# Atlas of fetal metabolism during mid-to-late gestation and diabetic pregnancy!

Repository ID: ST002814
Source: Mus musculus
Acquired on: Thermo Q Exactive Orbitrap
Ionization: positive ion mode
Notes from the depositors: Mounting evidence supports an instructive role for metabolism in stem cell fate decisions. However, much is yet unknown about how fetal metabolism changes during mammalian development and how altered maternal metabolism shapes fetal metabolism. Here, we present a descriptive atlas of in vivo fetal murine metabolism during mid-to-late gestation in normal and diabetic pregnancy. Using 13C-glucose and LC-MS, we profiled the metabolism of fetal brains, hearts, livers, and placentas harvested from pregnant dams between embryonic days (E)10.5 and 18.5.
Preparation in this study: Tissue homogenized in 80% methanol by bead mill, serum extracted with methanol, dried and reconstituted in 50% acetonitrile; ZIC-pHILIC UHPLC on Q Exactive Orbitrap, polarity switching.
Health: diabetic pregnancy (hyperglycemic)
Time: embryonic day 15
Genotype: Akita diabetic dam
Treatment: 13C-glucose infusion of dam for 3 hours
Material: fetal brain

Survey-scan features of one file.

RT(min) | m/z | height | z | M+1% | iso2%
1.56 | 700.4884 | 1.3e5 | - | - | -
1.56 | 620.4342 | 1.2e5 | - | - | -
1.56 | 81.7282 | 1.1e5 | - | - | -
1.56 | 86.8386 | 1.0e5 | - | - | -
1.60 | 198.1844 | 2.4e5 | - | - | -
1.60 | 711.5489 | 2.3e5 | 1 | 67 | 49
1.60 | 301.3200 | 2.3e5 | - | - | -
1.60 | 184.1689 | 2.3e5 | - | - | -
1.60 | 336.3092 | 2.2e5 | - | - | -
1.60 | 563.9076 | 2.1e5 | - | - | -
1.60 | 280.3888 | 2.1e5 | - | - | -
1.60 | 306.2987 | 2.0e5 | - | - | -
1.60 | 380.3354 | 2.0e5 | - | - | -
1.60 | 72.0438 | 1.9e5 | - | - | -
1.60 | 741.5231 | 1.8e5 | - | - | -
1.60 | 283.4092 | 1.7e5 | - | - | -
1.60 | 356.2778 | 1.6e5 | - | - | -
1.60 | 81.6178 | 1.6e5 | - | - | -
1.60 | 246.1513 | 1.6e5 | - | - | -
1.60 | 676.4887 | 1.5e5 | - | - | -
1.60 | 720.5482 | 1.5e5 | - | - | -
1.60 | 742.5499 | 1.2e5 | - | - | -
1.60 | 183.1361 | 1.1e5 | - | - | -
1.65 | 295.2730 | 2.4e5 | - | - | -
1.65 | 283.1527 | 2.4e5 | - | - | -
1.65 | 142.1220 | 2.4e5 | - | - | -
1.65 | 153.0903 | 2.2e5 | - | - | -
1.65 | 450.3770 | 1.9e5 | - | - | -
1.65 | 236.1119 | 1.8e5 | - | - | -
1.65 | 288.2521 | 1.8e5 | - | - | -
1.65 | 140.8854 | 1.7e5 | - | - | -
1.65 | 83.0848 | 1.6e5 | - | - | -
1.65 | 212.2000 | 1.5e5 | - | - | -
1.65 | 226.2157 | 1.5e5 | - | - | -
1.65 | 311.3042 | 1.4e5 | - | - | -
1.65 | 729.5885 | 1.4e5 | - | - | -
1.65 | 71.0851 | 1.3e5 | - | - | -
1.65 | 480.3069 | 1.3e5 | - | - | -
1.65 | 701.5557 | 1.3e5 | - | - | -
1.65 | 70.0649 | 1.2e5 | - | - | -
1.70 | 424.3403 | 2.0e5 | - | - | -
1.70 | 149.0227 | 2.0e5 | - | - | -
1.70 | 267.1215 | 1.8e5 | - | - | -
1.70 | 270.2414 | 1.8e5 | - | - | -
1.70 | 272.1844 | 1.8e5 | - | - | -
1.70 | 280.2951 | 1.6e5 | - | - | -
1.70 | 224.1846 | 1.4e5 | - | - | -
1.70 | 483.4867 | 1.3e5 | - | - | -
1.70 | 254.2470 | 1.0e5 | - | - | -
1.70 | 210.1844 | 1.0e5 | - | - | -
1.70 | 184.0650 | 9.7e4 | - | - | -
1.75 | 228.1949 | 1.9e5 | - | - | -
1.75 | 207.1583 | 1.8e5 | - | - | -
1.75 | 209.1527 | 1.7e5 | - | - | -
1.75 | 438.2960 | 1.6e5 | - | - | -
1.75 | 767.5366 | 1.5e5 | - | - | -
1.75 | 251.1844 | 1.4e5 | - | - | -
1.80 | 272.2572 | 2.2e5 | - | - | -
1.80 | 172.1688 | 2.1e5 | - | - | -
1.80 | 307.2363 | 2.0e5 | - | - | -
1.80 | 109.1010 | 1.9e5 | - | - | -
1.80 | 401.1576 | 1.8e5 | - | - | -
1.80 | 266.2048 | 1.6e5 | - | - | -
1.80 | 502.2918 | 1.6e5 | - | - | -
1.80 | 200.1637 | 1.5e5 | - | - | -
1.80 | 262.2002 | 1.5e5 | - | - | -
1.80 | 314.1454 | 1.3e5 | - | - | -
1.80 | 169.1216 | 1.2e5 | - | - | -
1.80 | 210.1479 | 1.2e5 | - | - | -
1.80 | 211.1319 | 1.1e5 | - | - | -
1.80 | 208.1900 | 1.1e5 | - | - | -
1.80 | 326.3234 | 9.5e4 | - | - | -
1.80 | 226.1792 | 8.4e4 | - | - | -
1.85 | 388.2524 | 2.4e5 | - | - | -
1.85 | 155.1060 | 2.3e5 | - | - | -
1.85 | 398.3247 | 2.1e5 | - | - | -
1.85 | 344.2780 | 2.0e5 | - | - | -
1.85 | 224.1636 | 1.8e5 | - | - | -
1.85 | 180.1011 | 1.4e5 | - | - | -
1.90 | 244.2263 | 2.3e5 | - | - | -
1.90 | 300.2884 | 2.1e5 | - | - | -
1.90 | 188.1638 | 2.0e5 | - | - | -
1.90 | 292.2107 | 1.7e5 | - | - | -
1.90 | 243.2057 | 1.3e5 | - | - | -
1.90 | 230.1742 | 1.3e5 | - | - | -
1.94 | 221.1690 | 2.0e5 | - | - | -
1.94 | 158.1170 | 2.0e5 | - | - | -
1.94 | 176.1274 | 1.6e5 | - | - | -
1.94 | 239.1743 | 1.4e5 | - | - | -
1.94 | 183.1010 | 1.3e5 | - | - | -
1.94 | 228.1586 | 1.3e5 | - | - | -
1.94 | 218.1377 | 1.2e5 | - | - | -
1.94 | 231.1694 | 1.2e5 | - | - | -
1.94 | 313.1742 | 5.9e4 | - | - | -
1.99 | 216.1585 | 2.4e5 | - | - | -
1.99 | 244.1534 | 2.1e5 | - | - | -
1.99 | 121.1009 | 2.0e5 | - | - | -
1.99 | 186.1117 | 1.9e5 | - | - | -
1.99 | 171.1009 | 1.8e5 | - | - | -
1.99 | 246.2415 | 1.6e5 | - | - | -
1.99 | 125.0957 | 1.5e5 | - | - | -
1.99 | 172.0961 | 1.3e5 | - | - | -
1.99 | 198.1482 | 1.3e5 | - | - | -
1.99 | 141.0904 | 1.1e5 | - | - | -
2.04 | 188.1468 | 1.3e5 | - | - | -
2.04 | 359.3138 | 8.6e4 | - | - | -
2.10 | 152.0467 | 1.1e5 | - | - | -
2.10 | 304.2103 | 1.1e5 | - | - | -
2.10 | 212.0830 | 7.7e4 | - | - | -
2.10 | 330.1686 | 5.1e4 | - | - | -
2.10 | 222.0786 | 4.7e4 | - | - | -
2.15 | 146.1170 | 1.5e5 | - | - | -
2.15 | 168.1224 | 1.2e5 | - | - | -
2.15 | 462.2961 | 9.1e4 | - | - | -
2.15 | 212.0121 | 9.0e4 | - | - | -
2.15 | 125.0706 | 8.7e4 | - | - | -
2.15 | 130.0859 | 8.4e4 | - | - | -
2.15 | 192.2315 | 7.7e4 | - | - | -
2.15 | 162.1119 | 7.1e4 | - | - | -
2.15 | 194.0752 | 6.9e4 | - | - | -
2.15 | 171.1198 | 5.3e4 | - | - | -
2.15 | 101.0710 | 5.2e4 | - | - | -
2.15 | 136.0211 | 5.2e4 | - | - | -
2.15 | 195.0872 | 4.2e4 | - | - | -
2.15 | 752.5170 | 4.1e4 | - | - | -
2.15 | 174.0577 | 2.8e4 | - | - | -
2.21 | 151.0960 | 1.6e5 | - | - | -
2.21 | 174.0214 | 7.8e4 | - | - | -
2.21 | 212.1048 | 7.5e4 | - | - | -
2.21 | 197.0928 | 6.5e4 | - | - | -
2.21 | 382.1988 | 5.3e4 | - | - | -
2.21 | 768.5498 | 5.2e4 | - | - | -
2.21 | 172.1518 | 3.5e4 | - | - | -
2.21 | 223.1532 | 2.9e4 | - | - | -
2.21 | 282.1091 | 2.8e4 | - | - | -
2.26 | 173.1279 | 1.7e5 | - | - | -
2.26 | 100.0758 | 7.0e4 | - | - | -
2.26 | 134.0807 | 4.5e4 | - | - | -
2.26 | 258.1688 | 4.2e4 | - | - | -
2.26 | 579.3663 | 4.0e4 | - | - | -
2.26 | 230.1014 | 2.8e4 | - | - | -
2.26 | 150.1200 | 2.4e4 | - | - | -
2.31 | 208.1537 | 1.6e5 | - | - | -
2.31 | 212.0837 | 9.8e4 | - | - | -
2.31 | 146.0717 | 9.7e4 | - | - | -
2.31 | 136.0612 | 7.9e4 | - | - | -
2.31 | 200.1274 | 3.4e4 | - | - | -
2.31 | 233.1488 | 3.2e4 | - | - | -
2.31 | 151.1112 | 2.6e4 | - | - | -
2.36 | 86.0603 | 8.2e4 | - | - | -
2.36 | 212.0630 | 8.1e4 | - | - | -
2.36 | 509.1826 | 7.6e4 | 1 | 36 | -
2.36 | 132.1016 | 5.0e4 | - | - | -
2.36 | 192.0899 | 4.5e4 | - | - | -
2.36 | 212.1782 | 4.1e4 | - | - | -
2.36 | 190.0492 | 3.9e4 | - | - | -
2.36 | 207.1233 | 3.5e4 | - | - | -
2.36 | 155.0809 | 3.4e4 | - | - | -
2.36 | 301.1055 | 3.2e4 | - | - | -
2.36 | 198.1118 | 2.1e4 | - | - | -
2.42 | 234.1326 | 1.2e5 | - | - | -
2.42 | 430.3874 | 6.6e4 | - | - | -
2.42 | 332.3297 | 2.5e4 | - | - | -
2.42 | 223.0954 | 2.0e4 | - | - | -
2.42 | 205.1258 | 2.0e4 | - | - | -
2.47 | 127.0499 | 3.7e4 | - | - | -
2.47 | 223.1167 | 3.6e4 | - | - | -
2.47 | 176.0370 | 2.1e4 | - | - | -
2.52 | 146.9798 | 1.7e5 | - | - | -
2.52 | 123.0587 | 4.9e4 | - | - | -
2.52 | 243.0964 | 3.1e4 | - | - | -
2.52 | 476.1653 | 2.9e4 | - | - | -
2.52 | 136.0388 | 1.8e4 | - | - | -
2.52 | 281.1484 | 1.4e4 | - | - | -
2.58 | 160.0962 | 1.4e5 | 1 | 9 | -
2.58 | 154.0492 | 6.1e4 | - | - | -
2.58 | 247.1724 | 5.9e4 | - | - | -
2.58 | 161.0915 | 4.3e4 | - | - | -
2.58 | 124.0522 | 3.7e4 | - | - | -
2.58 | 244.9965 | 3.0e4 | - | - | -
2.58 | 177.0652 | 2.3e4 | - | - | -
2.58 | 431.3907 | 1.9e4 | - | - | -
2.63 | 150.0578 | 6.5e4 | - | - | -
2.63 | 159.1122 | 5.8e4 | - | - | -
2.63 | 123.0187 | 5.4e4 | - | - | -
2.63 | 123.0702 | 5.4e4 | - | - | -
2.63 | 142.0858 | 5.1e4 | - | - | -
2.63 | 154.9896 | 4.9e4 | - | - | -
2.63 | 102.0550 | 4.7e4 | - | - | -
2.63 | 170.0918 | 3.8e4 | - | - | -
2.63 | 266.1376 | 1.6e4 | - | - | -
2.63 | 153.0444 | 1.4e4 | - | - | -
2.68 | 212.1268 | 1.1e5 | - | - | -
2.68 | 402.3560 | 9.8e4 | 1 | 29 | -
2.68 | 445.1630 | 5.2e4 | - | - | -
2.68 | 286.0226 | 2.2e4 | - | - | -
2.68 | 269.1485 | 1.5e4 | - | - | -
2.68 | 317.1528 | 1.4e4 | - | - | -
2.74 | 250.0923 | 1.6e5 | 1 | 12 | -
2.74 | 147.0759 | 6.2e4 | - | - | -
